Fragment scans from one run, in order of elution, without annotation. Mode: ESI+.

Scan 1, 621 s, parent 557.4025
555.386;0.016 557.402;1.000

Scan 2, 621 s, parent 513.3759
177.109;0.022 511.356;0.035 513.377;1.000

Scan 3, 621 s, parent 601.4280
133.084;0.026 599.412;0.074 601.427;1.000

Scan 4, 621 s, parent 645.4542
311.291;0.113 643.439;0.115 645.455;1.000

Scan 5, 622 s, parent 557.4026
555.377;0.030 557.402;1.000

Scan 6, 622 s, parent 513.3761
511.360;0.036 513.375;1.000

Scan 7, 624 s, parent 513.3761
511.353;0.039 513.376;1.000

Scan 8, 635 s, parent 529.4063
529.406;1.000

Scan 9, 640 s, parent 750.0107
133.086;1.000 144.075;0.560 155.098;0.299 166.090;0.587 177.112;0.366 188.103;0.792 219.123;0.302 221.139;0.499 254.136;0.291 333.182;0.341 385.369;0.299

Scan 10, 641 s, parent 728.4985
133.084;1.000 144.076;0.375 166.091;0.532 177.112;0.386 188.101;0.342 210.118;0.194 221.136;0.232 254.139;0.166 377.212;0.234 419.223;0.222 701.386;0.175

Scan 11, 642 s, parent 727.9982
117.092;0.297 133.084;1.000 144.076;0.432 146.094;0.265 155.093;0.227 166.090;0.694 177.113;0.588 188.102;0.235 210.116;0.231 221.142;0.197 333.189;0.276 377.209;0.312

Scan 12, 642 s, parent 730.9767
133.087;0.072 144.075;0.065 177.110;0.041 210.117;0.030 730.976;1.000

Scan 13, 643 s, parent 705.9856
117.089;0.396 133.086;0.715 144.076;1.000 155.095;0.304 166.091;0.587 177.114;0.887 188.103;0.417 210.114;0.343 221.141;0.544 265.172;0.478 333.187;0.213 377.213;0.509 421.244;0.224 471.318;0.222 704.404;0.230

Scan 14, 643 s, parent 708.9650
133.084;0.115 144.076;0.087 166.091;0.041 177.111;0.096 188.103;0.071 210.117;0.075 221.140;0.033 333.180;0.080 375.196;0.039 377.210;0.075 421.241;0.051 701.393;0.041 708.964;1.000

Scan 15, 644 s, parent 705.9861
133.086;1.000 134.091;0.172 144.077;0.358 159.103;0.192 166.088;0.291 177.112;0.841 188.102;0.263 210.118;0.202 221.138;0.228 232.128;0.219 254.142;0.143 331.167;0.140 333.188;0.224 377.216;0.445 378.211;0.178 399.278;0.158 419.228;0.263 421.242;0.196 422.236;0.157 499.359;0.141 639.350;0.129 701.384;0.159 705.982;0.241

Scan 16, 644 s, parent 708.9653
133.084;0.060 144.076;0.075 166.089;0.071 177.112;0.062 210.116;0.026 221.135;0.023 254.139;0.025 265.165;0.030 377.216;0.056 551.294;0.029 613.327;0.028 708.964;1.000

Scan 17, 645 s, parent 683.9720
124.084;0.214 133.086;0.729 144.077;0.221 166.088;0.561 177.111;1.000 188.103;0.314 210.114;0.365 221.134;0.323 232.128;0.171 265.169;0.139 297.324;0.134 309.187;0.254 333.193;0.201 377.217;0.315 419.230;0.155 421.244;0.269 481.259;0.167 513.375;0.149

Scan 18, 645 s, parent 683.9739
111.117;0.139 133.086;0.738 134.090;0.173 144.077;0.760 166.090;0.664 177.112;1.000 188.103;0.382 189.108;0.147 199.124;0.133 210.117;0.373 221.141;0.459 254.143;0.155 289.161;0.355 333.191;0.241 341.348;0.189 375.193;0.149 377.217;0.339 421.241;0.276 427.302;0.164 471.346;0.135 529.370;0.168 543.389;0.127

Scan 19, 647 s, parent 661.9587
102.067;0.154 124.079;0.101 133.085;0.754 144.076;1.000 155.101;0.158 166.089;0.336 175.094;0.104 177.111;0.486 178.116;0.164 188.102;0.378 199.127;0.100 221.138;0.202 232.128;0.150 254.140;0.114 265.163;0.194 333.187;0.176 377.213;0.448 393.206;0.103 419.225;0.129 421.245;0.130 485.348;0.098 513.367;0.119 523.266;0.135 543.391;0.133 613.344;0.134 657.357;0.118

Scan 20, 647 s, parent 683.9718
133.084;0.830 144.076;1.000 166.091;0.984 188.100;0.849 210.117;0.477 221.140;0.558 232.125;0.504 333.185;0.492 377.213;0.748 657.365;0.446

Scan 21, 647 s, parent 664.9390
133.085;0.070 144.075;0.040 166.088;0.060 177.112;0.043 188.102;0.047 210.121;0.019 221.139;0.026 232.128;0.018 331.167;0.022 333.186;0.026 377.213;0.040 421.241;0.026 515.351;0.021 664.938;1.000

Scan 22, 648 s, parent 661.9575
111.114;0.108 124.080;0.161 133.086;0.766 144.076;1.000 155.099;0.199 166.090;0.525 177.112;0.923 178.111;0.114 188.103;0.297 210.115;0.238 221.138;0.281 314.236;0.131 333.189;0.196 375.199;0.117 376.209;0.111 377.210;0.209 421.240;0.119 456.346;0.127 463.245;0.156 469.347;0.117 613.340;0.109 657.378;0.107 659.465;0.458

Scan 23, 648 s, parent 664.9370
117.089;0.026 133.086;0.048 144.076;0.052 166.089;0.056 177.111;0.050 178.120;0.029 188.100;0.037 199.092;0.024 210.113;0.040 221.138;0.064 222.138;0.025 232.127;0.041 333.187;0.032 377.214;0.050 421.239;0.026 664.936;1.000

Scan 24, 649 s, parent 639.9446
124.081;0.154 133.085;1.000 144.075;0.827 155.098;0.197 166.090;0.438 177.112;0.545 188.101;0.193 221.138;0.455 232.130;0.226 333.185;0.179 375.191;0.156 377.213;0.406 378.221;0.142 399.265;0.149 421.239;0.171 455.327;0.167 463.252;0.151 469.346;0.127 514.381;0.125 529.369;0.134 543.394;0.118

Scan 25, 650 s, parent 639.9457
102.066;0.167 117.091;0.194 124.081;0.167 131.070;0.196 133.087;0.898 134.087;0.285 144.077;0.924 155.099;0.235 166.089;0.741 175.095;0.171 177.112;1.000 188.103;0.478 210.117;0.311 221.140;0.431 232.131;0.220 254.148;0.167 331.169;0.244 333.186;0.633 375.199;0.233 377.215;0.645 419.231;0.200 421.243;0.482 422.237;0.184 457.316;0.196 485.354;0.198 559.380;0.193 595.322;0.172 613.338;0.288

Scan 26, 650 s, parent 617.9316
133.086;0.637 144.077;0.305 155.098;0.123 166.088;0.272 177.112;0.656 178.115;0.110 188.102;0.257 221.138;0.244 283.176;0.122 333.190;0.112 375.197;0.118 421.239;0.138 469.347;0.122 613.343;0.142 615.442;1.000

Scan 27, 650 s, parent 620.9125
117.092;0.033 133.087;0.085 144.075;0.118 166.089;0.108 177.113;0.097 210.113;0.037 221.139;0.050 232.130;0.034 333.192;0.046 613.343;0.046 620.911;1.000

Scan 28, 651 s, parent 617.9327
124.080;0.159 133.085;1.000 144.076;0.465 155.096;0.173 166.090;0.284 177.112;0.867 188.104;0.425 199.096;0.161 210.113;0.216 221.135;0.394 332.175;0.165 333.185;0.469 375.199;0.301 377.212;0.397 420.222;0.163 421.240;0.180 465.244;0.153 513.357;0.161 569.309;0.161 613.328;0.261 615.440;0.648

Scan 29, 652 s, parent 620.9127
133.086;0.037 144.076;0.062 166.087;0.025 177.111;0.049 188.103;0.038 221.134;0.027 333.191;0.038 334.194;0.020 377.214;0.035 378.218;0.014 419.222;0.022 421.236;0.026 463.255;0.023 483.364;0.014 613.335;0.021 620.911;1.000

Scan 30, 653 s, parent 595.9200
102.071;0.163 111.071;0.165 124.083;0.198 133.085;1.000 144.075;0.862 146.095;0.172 166.089;0.327 177.112;0.955 178.116;0.155 188.102;0.368 210.112;0.266 221.139;0.311 265.165;0.182 287.145;0.185 333.187;0.354 377.213;0.501 419.226;0.259 421.241;0.372 422.239;0.201 469.342;0.187 471.335;0.177 481.262;0.181 485.341;0.163 525.287;0.168 569.315;0.361 570.314;0.185

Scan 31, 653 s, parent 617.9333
133.085;0.943 144.076;0.438 166.086;0.434 177.110;1.000 377.210;0.304 421.236;0.306 515.349;0.276 615.442;0.456

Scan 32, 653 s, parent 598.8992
133.085;0.052 134.090;0.021 144.078;0.043 166.091;0.035 177.112;0.066 178.115;0.017 188.105;0.019 221.137;0.045 331.178;0.017 333.185;0.040 377.213;0.030 419.221;0.017 422.238;0.036 513.380;0.024 569.318;0.030 598.898;1.000

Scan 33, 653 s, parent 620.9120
133.086;0.073 144.078;0.056 166.093;0.072 177.117;0.050 221.140;0.067 421.236;0.053 620.913;1.000

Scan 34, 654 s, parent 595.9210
133.085;0.672 144.078;0.290 166.087;0.315 175.097;0.178 177.112;1.000 188.104;0.238 221.138;0.173 333.194;0.281 377.222;0.202 421.242;0.322

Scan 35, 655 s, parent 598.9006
133.085;0.077 144.075;0.113 166.092;0.080 177.111;0.047 221.135;0.050 422.246;0.058 598.899;1.000

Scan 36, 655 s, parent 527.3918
525.373;0.114 527.391;1.000

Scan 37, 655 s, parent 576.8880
133.087;0.052 144.075;0.052 166.091;0.059 177.111;0.106 215.133;0.035 289.166;0.033 331.168;0.032 333.183;0.054 377.214;0.063 421.237;0.054 457.318;0.037 569.319;0.050 576.887;1.000

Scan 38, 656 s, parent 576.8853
133.087;0.053 144.075;0.056 166.089;0.070 177.111;0.082 221.140;0.035 333.188;0.079 421.247;0.050 525.283;0.031 569.318;0.047 576.883;1.000

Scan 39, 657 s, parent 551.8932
124.079;0.196 133.086;1.000 144.077;0.581 166.087;0.480 177.112;0.676 188.104;0.193 199.093;0.176 221.137;0.235 333.189;0.282 377.210;0.172 378.217;0.207 413.284;0.186 421.240;0.251 457.309;0.221 527.390;0.201

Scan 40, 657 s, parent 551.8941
102.067;0.169 117.090;0.221 133.086;1.000 134.090;0.155 144.076;0.331 155.100;0.143 166.091;0.277 175.099;0.124 177.111;0.785 188.104;0.319 221.137;0.420 261.141;0.156 289.164;0.128 333.189;0.307 377.216;0.284 419.218;0.126 421.239;0.358 455.332;0.125 465.261;0.173 471.328;0.136 481.258;0.141 485.343;0.213 499.356;0.199 525.283;0.240

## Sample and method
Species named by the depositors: Homo sapiens
Acquired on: maXis
Health: no asthma
Material: child mattress dust
Study: Mattress Dust
